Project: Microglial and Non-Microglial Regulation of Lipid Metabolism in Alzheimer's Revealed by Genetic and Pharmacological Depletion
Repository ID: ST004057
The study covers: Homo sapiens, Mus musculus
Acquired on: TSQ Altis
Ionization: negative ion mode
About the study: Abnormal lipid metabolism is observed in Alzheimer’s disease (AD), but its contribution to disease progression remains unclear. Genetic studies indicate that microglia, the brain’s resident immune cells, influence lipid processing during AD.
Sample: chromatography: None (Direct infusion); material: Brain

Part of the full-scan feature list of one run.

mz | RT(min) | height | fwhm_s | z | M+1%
735.2 | 0.23 | 6.5e4 | 9 | - | -
929.0 | 0.23 | 6.0e4 | 4 | - | -
915.1 | 0.23 | 5.9e4 | 14 | - | -
948.4 | 0.23 | 5.8e4 | 10 | 1 | 81
616.1 | 0.23 | 5.7e4 | 10 | - | -
982.6 | 0.23 | 5.1e4 | 21 | - | -
992.1 | 0.23 | 4.8e4 | 24 | 1 | 94
930.8 | 0.23 | 3.6e4 | 6 | - | -
823.4 | 0.24 | 9.8e4 | 18 | - | -
648.1 | 0.24 | 9.5e4 | 5 | - | -
819.5 | 0.24 | 9.5e4 | 18 | - | -
755.1 | 0.24 | 9.2e4 | 18 | - | -
642.9 | 0.24 | 8.4e4 | 10 | - | -
632.5 | 0.24 | 8.4e4 | 15 | - | -
969.5 | 0.24 | 7.9e4 | 8 | 1 | 66
785.5 | 0.24 | 7.9e4 | 18 | - | -
626.9 | 0.24 | 7.3e4 | 15 | - | -
629.3 | 0.24 | 7.2e4 | 10 | - | -
917.0 | 0.24 | 7.0e4 | 10 | - | -
640.4 | 0.24 | 6.9e4 | 13 | - | -
733.5 | 0.24 | 6.7e4 | 27 | - | -
905.0 | 0.24 | 6.2e4 | 6 | - | -
946.6 | 0.24 | 5.8e4 | 13 | - | -
959.8 | 0.24 | 5.6e4 | 15 | - | -
881.3 | 0.24 | 5.5e4 | 16 | - | -
782.3 | 0.25 | 1.1e5 | 14 | - | -
672.4 | 0.25 | 7.9e4 | 13 | - | -
614.7 | 0.25 | 7.6e4 | 12 | - | -
612.2 | 0.25 | 7.6e4 | 14 | - | -
900.4 | 0.25 | 7.5e4 | 13 | - | -
689.3 | 0.25 | 7.4e4 | 16 | - | -
663.3 | 0.25 | 6.9e4 | 10 | - | -
652.7 | 0.25 | 6.7e4 | 16 | - | -
644.4 | 0.25 | 6.7e4 | 14 | - | -
608.7 | 0.25 | 6.6e4 | 15 | - | -
691.1 | 0.25 | 6.5e4 | 13 | - | -
607.1 | 0.25 | 6.3e4 | 10 | - | -
997.8 | 0.25 | 5.2e4 | 11 | - | -
951.9 | 0.25 | 4.3e4 | 16 | - | -
723.5 | 0.27 | 1.4e5 | 30 | - | -
761.7 | 0.27 | 1.2e5 | 10 | - | -
694.5 | 0.27 | 1.0e5 | 14 | - | -
674.9 | 0.27 | 9.9e4 | 16 | - | -
664.8 | 0.27 | 9.1e4 | 23 | - | -
890.7 | 0.27 | 8.9e4 | 11 | - | -
636.9 | 0.27 | 8.4e4 | 15 | - | -
602.9 | 0.27 | 8.3e4 | 28 | - | -
697.1 | 0.27 | 8.2e4 | 24 | - | -
889.9 | 0.27 | 7.4e4 | 3 | - | -
662.4 | 0.27 | 6.9e4 | 14 | - | -
615.4 | 0.27 | 6.8e4 | 14 | - | -
974.2 | 0.27 | 6.3e4 | 7 | - | -
994.3 | 0.27 | 5.1e4 | 6 | - | -
990.8 | 0.27 | 3.4e4 | 5 | - | -
821.0 | 0.28 | 1.1e5 | 10 | - | -
628.9 | 0.28 | 1.1e5 | 11 | - | -
716.2 | 0.28 | 1.1e5 | 24 | - | -
754.1 | 0.28 | 1.1e5 | 17 | - | -
685.2 | 0.28 | 1.0e5 | 10 | - | -
714.4 | 0.28 | 9.3e4 | 15 | - | -
724.8 | 0.28 | 8.8e4 | 12 | - | -
690.3 | 0.28 | 8.5e4 | 22 | - | -
682.4 | 0.28 | 8.5e4 | 9 | - | -
676.1 | 0.28 | 7.7e4 | 8 | - | -
638.7 | 0.28 | 7.6e4 | 11 | - | -
706.8 | 0.28 | 7.5e4 | 22 | - | -
977.6 | 0.28 | 7.1e4 | 14 | 1 | 73
899.0 | 0.28 | 6.9e4 | 6 | - | -
607.6 | 0.28 | 6.4e4 | 22 | - | -
853.6 | 0.28 | 6.0e4 | 19 | - | -
921.9 | 0.28 | 6.0e4 | 11 | - | -
995.6 | 0.28 | 5.5e4 | 15 | 1 | 95
707.4 | 0.28 | 5.4e4 | 9 | - | -
961.2 | 0.28 | 5.3e4 | 14 | - | -
815.5 | 0.29 | 9.0e4 | 5 | - | -
631.8 | 0.29 | 7.4e4 | 20 | - | -
966.8 | 0.29 | 7.3e4 | 8 | 1 | 90
923.3 | 0.29 | 6.8e4 | 20 | - | -
650.4 | 0.29 | 6.7e4 | 19 | - | -
983.6 | 0.29 | 6.6e4 | 13 | - | -
981.4 | 0.29 | 5.2e4 | 17 | - | -
956.9 | 0.29 | 4.5e4 | 14 | - | -
976.4 | 0.29 | 3.9e4 | 6 | - | -
953.5 | 0.29 | 3.6e4 | 14 | - | -
722.1 | 0.31 | 1.2e5 | 14 | - | -
809.5 | 0.31 | 1.2e5 | 31 | - | -
719.8 | 0.31 | 8.4e4 | 6 | - | -
655.0 | 0.31 | 8.4e4 | 15 | - | -
704.8 | 0.31 | 8.3e4 | 17 | - | -
802.6 | 0.31 | 8.2e4 | 14 | - | -
825.7 | 0.31 | 8.0e4 | 9 | - | -
993.3 | 0.31 | 7.6e4 | 5 | - | -
621.1 | 0.31 | 7.3e4 | 4 | - | -
696.6 | 0.31 | 7.1e4 | 6 | - | -
758.2 | 0.31 | 6.8e4 | 6 | - | -
919.2 | 0.31 | 6.4e4 | 10 | 1 | 76
898.0 | 0.31 | 6.3e4 | 8 | - | -
645.4 | 0.31 | 5.4e4 | 6 | - | -
932.5 | 0.31 | 5.4e4 | 19 | - | -
743.1 | 0.32 | 1.3e5 | 3 | - | -
